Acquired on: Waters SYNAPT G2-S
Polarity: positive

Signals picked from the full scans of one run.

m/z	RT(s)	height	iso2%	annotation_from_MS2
247.108	136	9.8e4	-
147.077	136	6.5e4	-
219.113	136	2.9e4	-
220.097	136	2.2e4	-
284.092	136	1.5e4	-
421.110	136	1.2e4	-
267.122	136	8.4e3	-
202.086	136	3.7e3	-
154.086	136	3.6e3	-
290.104	136	2.8e3	-
249.111	136	2.1e3	-
177.055	139	6.9e4	-	C10H9O3+
274.069	139	3.4e4	-
145.029	139	3.2e4	-
241.104	139	1.8e4	-
397.110	139	1.7e4	-
243.134	139	9.9e3	-
272.093	139	9.8e3	-
117.034	139	7.8e3	-
180.065	139	7.2e3	-
425.177	139	7.2e3	-
353.083	139	6.9e3	-
339.105	139	6.2e3	-
296.055	139	6.0e3	-
342.191	139	5.8e3	-
105.070	139	5.1e3	-
549.120	139	4.7e3	-
226.108	139	4.7e3	-
186.055	139	4.5e3	-
326.196	139	4.5e3	-
278.141	139	3.6e3	-
285.129	139	3.4e3	-
294.076	139	3.4e3	-
385.110	139	3.3e3	-
449.105	139	3.3e3	-
158.060	139	2.6e3	-
233.080	139	2.6e3	-
251.090	139	2.5e3	-
293.099	139	2.3e3	-
419.094	139	2.1e3	-
269.135	139	2.0e3	-
133.065	139	2.0e3	-
302.196	144	2.4e4	-
371.166	144	7.5e3	-
225.110	144	6.5e3	-
139.076	144	5.9e3	-
107.049	144	3.4e3	-
283.152	144	2.1e3	-
391.099	148	3.6e4	-
283.115	148	1.9e4	-
367.136	148	6.4e3	-
479.150	148	3.9e3	-
381.116	151	1.3e4	-
411.161	151	9.1e3	-
239.089	151	7.6e3	-
135.044	151	6.8e3	-
205.086	151	6.5e3	-
196.095	151	4.3e3	-
263.089	151	2.8e3	-
279.084	151	2.1e3	-
403.100	151	2.0e3	-
211.144	156	1.1e4	-
369.151	156	8.2e3	-
330.227	156	5.3e3	-
266.102	156	2.9e3	-
374.084	160	4.7e4	-
451.192	160	3.0e4	-
199.021	160	2.3e4	-
130.065	160	1.7e4	-
383.130	160	1.1e4	-
176.071	160	1.0e4	-
423.162	160	9.4e3	-
177.128	160	8.7e3	-
365.121	160	6.7e3	-
207.100	160	3.8e3	-
253.179	160	3.8e3	-
190.086	160	2.8e3	-
275.162	160	2.4e3	-
433.109	160	2.2e3	-
271.098	160	1.9e3	-
290.100	165	2.0e4	-
237.074	165	1.2e4	-
109.065	165	1.0e4	-
151.076	165	7.9e3	-
193.086	165	6.9e3	-
409.110	165	5.5e3	-
113.986	165	4.6e3	-
395.130	165	2.5e3	-
272.186	168	5.1e4	-
232.985	168	4.6e4	-
519.219	168	3.2e4	-
344.206	168	3.1e4	-
191.070	168	2.0e4	-
397.110	168	1.7e4	-
221.079	168	8.2e3	-
163.075	168	4.6e3	-
387.162	168	3.6e3	-
239.125	168	2.7e3	-
279.132	173	1.1e5	-
208.094	173	2.1e4	-
407.094	173	1.4e4	-
399.126	173	1.2e4	-
130.050	173	6.4e3	-
335.160	173	4.3e3	-
427.192	173	4.2e3	-
307.115	173	3.2e3	-
230.078	173	2.6e3	-
265.106	173	2.2e3	-
483.147	176	5.5e3	-
149.060	176	3.5e3	-
193.122	176	3.0e3	-
463.119	176	2.5e3	-
197.080	176	2.2e3	-
239.089	180	5.7e3	-
209.079	180	5.7e3	-
123.081	180	3.5e3	-
217.159	180	2.9e3	-
381.115	180	2.9e3	-
286.107	180	1.9e3	-
191.070	185	3.8e4	-	C11H11O3+
288.084	185	1.3e4	-
365.120	185	8.5e3	-
323.157	185	5.0e3	-
163.076	185	4.3e3	-
387.162	188	1.4e5	-
311.148	188	1.7e4	-
463.156	188	1.5e4	-
293.138	188	1.2e4	-
409.144	188	8.7e3	-
327.105	188	8.5e3	-
291.131	188	7.8e3	-
330.227	188	5.6e3	-
247.132	188	5.2e3	-
449.135	188	4.1e3	-
229.121	188	3.6e3	-
260.090	188	3.3e3	-
449.176	188	2.5e3	-
219.138	188	2.0e3	-
429.171	188	2.0e3	-
427.156	193	2.2e4	-
130.065	193	5.4e3	-
188.071	193	5.0e3	-
443.123	193	3.3e3	-
351.104	193	2.5e3	-
160.076	193	2.4e3	-
345.151	197	2.7e4	-
385.146	197	9.7e3	-
473.197	197	4.4e3	-
287.146	197	2.6e3	-
135.044	201	8.4e3	-
371.167	201	7.6e3	-
451.192	201	5.8e3	-
235.169	201	3.5e3	-
221.079	205	2.5e4	-
181.086	205	1.2e4	-
471.219	205	8.2e3	-
135.081	205	7.8e3	-
462.232	205	4.9e3	-
411.199	205	2.5e3	-
407.095	205	2.2e3	-
347.157	205	2.0e3	-
140.068	205	2.0e3	-
349.089	208	6.5e4	-
302.196	208	1.2e4	-
199.021	208	1.1e4	-
391.099	208	1.1e4	-
151.076	208	6.2e3	-
328.211	208	3.2e3	-
130.050	208	2.1e3	-
379.099	208	2.0e3	-
170.060	213	4.6e4	-
267.121	213	5.1e3	-
231.136	213	4.6e3	-
133.101	213	2.5e3	-
115.054	213	2.2e3	-
483.146	217	2.2e4	-
383.131	217	1.9e4	-
130.065	217	4.9e3	-	C9H8N+
207.100	217	4.0e3	-
449.141	221	3.5e4	-
369.151	221	7.5e3	-
233.117	221	4.9e3	-
481.131	221	4.7e3	-
137.060	221	3.2e3	-
251.126	221	2.3e3	-
103.054	225	3.9e4	-
449.101	225	1.4e4	-
118.065	225	4.7e3	-
113.986	225	4.2e3	-
425.143	225	3.0e3	9
407.131	225	2.0e3	-
273.076	230	6.6e3	-
185.115	230	4.8e3	-
358.222	230	2.2e3	-
160.991	236	2.6e4	-
328.212	241	9.8e3	-
265.105	241	4.6e3	-
397.147	241	2.8e3	-
133.065	241	2.6e3	-
239.139	245	7.8e3	-
